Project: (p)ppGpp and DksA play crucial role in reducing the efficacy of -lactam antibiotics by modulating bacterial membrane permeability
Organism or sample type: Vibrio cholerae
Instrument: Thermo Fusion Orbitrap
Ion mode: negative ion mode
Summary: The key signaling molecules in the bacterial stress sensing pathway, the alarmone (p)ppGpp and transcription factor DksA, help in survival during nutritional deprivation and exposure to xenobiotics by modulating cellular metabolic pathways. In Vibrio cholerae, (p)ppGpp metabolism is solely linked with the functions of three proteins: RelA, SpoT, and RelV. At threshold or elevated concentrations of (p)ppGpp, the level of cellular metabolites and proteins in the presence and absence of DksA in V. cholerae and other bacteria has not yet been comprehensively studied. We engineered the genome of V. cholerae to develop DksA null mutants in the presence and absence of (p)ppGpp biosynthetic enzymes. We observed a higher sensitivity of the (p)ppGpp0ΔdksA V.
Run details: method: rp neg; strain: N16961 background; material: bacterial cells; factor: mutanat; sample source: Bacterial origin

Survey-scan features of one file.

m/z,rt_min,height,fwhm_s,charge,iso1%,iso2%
180.8996,13.29,3.5e4,7,-,-,-
326.9036,13.29,3.4e4,7,-,-,-
197.8898,13.29,3.1e4,7,-,-,-
102.9486,13.29,2.4e4,7,-,-,-
188.9331,13.29,2.3e4,7,-,-,-
216.8771,13.29,2.1e4,9,-,-,-
170.8708,13.29,1.9e4,7,-,-,-
191.8551,13.29,1.8e4,7,-,-,-
241.8992,13.29,1.7e4,7,-,-,-
224.9089,13.29,1.4e4,9,-,-,-
141.8679,13.29,1.3e4,14,-,-,-
172.8678,13.29,1.3e4,7,-,-,-
320.8867,13.29,1.2e4,11,-,-,-
163.9287,13.29,1.1e4,13,-,-,-
136.9096,13.29,1.1e4,7,-,-,-
126.8808,13.29,1.1e4,9,-,-,-
328.9040,13.29,8.0e3,14,-,-,-
199.8869,13.29,7.2e3,7,-,-,-
144.9432,13.29,6.9e3,22,-,-,-
158.8466,13.29,4.9e3,25,-,-,-
160.8437,13.29,3.9e3,45,-,-,-
228.9033,13.29,3.2e3,14,-,-,-
179.0560,13.29,3.2e3,14,-,-,-
232.9350,13.29,3.0e3,14,-,-,-
101.9408,13.32,4.5e3,52,-,-,-
186.9340,13.32,3.9e3,9,-,-,-
221.9029,13.32,3.8e3,29,-,-,-
167.9730,13.32,3.2e3,14,-,-,-
218.9322,13.32,3.1e3,34,-,-,-
139.0399,13.32,2.8e3,16,-,-,-
254.9172,13.32,2.6e3,14,-,-,-
102.0195,13.35,2.6e4,87,-,-,-
296.8905,13.35,4.1e3,25,-,-,-
141.0192,13.38,4.7e3,43,-,-,-
170.9459,13.38,3.9e3,48,-,-,-
473.8420,13.38,2.8e3,14,-,-,-
82.9717,13.41,3.0e4,18,-,-,-
378.8967,13.41,3.1e3,21,-,-,-
158.0458,13.41,2.8e3,25,-,-,-
134.0471,13.44,3.1e4,52,-,-,-
117.0191,13.44,3.1e4,84,-,-,-
196.9439,13.44,1.3e4,60,-,-,-
208.9364,13.44,9.5e3,9,-,-,-
365.8836,13.44,6.1e3,23,-,-,-
387.1147,13.44,4.6e3,12,-,-,-
318.9298,13.44,4.2e3,14,-,-,-
215.9219,13.44,3.4e3,12,-,-,-
459.8755,13.44,3.2e3,12,-,-,-
535.5854,13.44,3.1e3,9,-,-,-
90.9954,13.47,1.2e4,27,-,-,-
317.9515,13.47,3.5e3,11,-,-,-
617.2272,13.47,3.2e3,28,-,-,-
146.9828,13.47,2.8e3,14,-,-,-
172.9578,13.47,2.6e3,14,-,-,-
91.0140,13.50,1.9e4,9,-,-,-
220.8453,13.50,2.7e3,12,-,-,-
525.1285,13.53,5.9e3,41,-,-,-
372.9018,13.53,3.4e3,28,-,-,-
127.0763,13.53,3.0e3,25,-,-,-
127.0023,13.53,2.3e3,18,-,-,-
82.9717,13.56,3.1e4,23,-,-,-
167.9730,13.56,3.3e3,16,-,-,-
361.8725,13.56,3.2e3,19,-,-,-
280.9413,13.56,3.0e3,7,-,-,-
380.9002,13.56,2.7e3,14,-,-,-
114.9896,13.59,6.9e3,30,-,-,-
286.9190,13.59,4.7e3,60,-,-,-
392.9301,13.59,4.4e3,14,-,-,-
90.7736,13.59,4.2e3,19,-,-,-
236.9365,13.59,3.8e3,21,-,-,-
147.9700,13.59,3.4e3,16,-,-,-
181.9376,13.59,3.0e3,23,-,-,-
113.0002,13.59,2.8e3,12,-,-,-
146.9334,13.59,2.2e3,18,-,-,-
208.9365,13.62,9.8e3,19,-,-,-
241.8827,13.62,3.3e3,18,-,-,-
545.8066,13.62,2.9e3,18,-,-,-
90.9929,13.65,1.6e4,16,-,-,-
123.0198,13.65,4.1e3,19,-,-,-
179.0350,13.65,4.1e3,19,-,-,-
94.9948,13.65,3.9e3,32,-,-,-
317.8926,13.65,3.1e3,9,-,-,-
283.9134,13.65,2.8e3,7,-,-,-
244.9856,13.67,3.9e3,14,-,-,-
201.1132,13.67,3.8e3,43,-,-,-
554.8905,13.67,2.7e3,9,-,-,-
88.9879,13.70,3.6e3,71,-,-,-
468.8968,13.70,3.5e3,12,-,-,-
387.8759,13.70,3.2e3,18,-,-,-
112.0038,13.73,4.1e3,11,-,-,-
174.8286,13.79,4.6e3,7,-,-,-
400.9095,13.79,3.2e3,11,-,-,-
240.9030,13.82,3.2e3,30,-,-,-
134.0471,13.88,2.9e4,14,-,-,-
91.0299,13.88,2.3e3,14,-,-,-
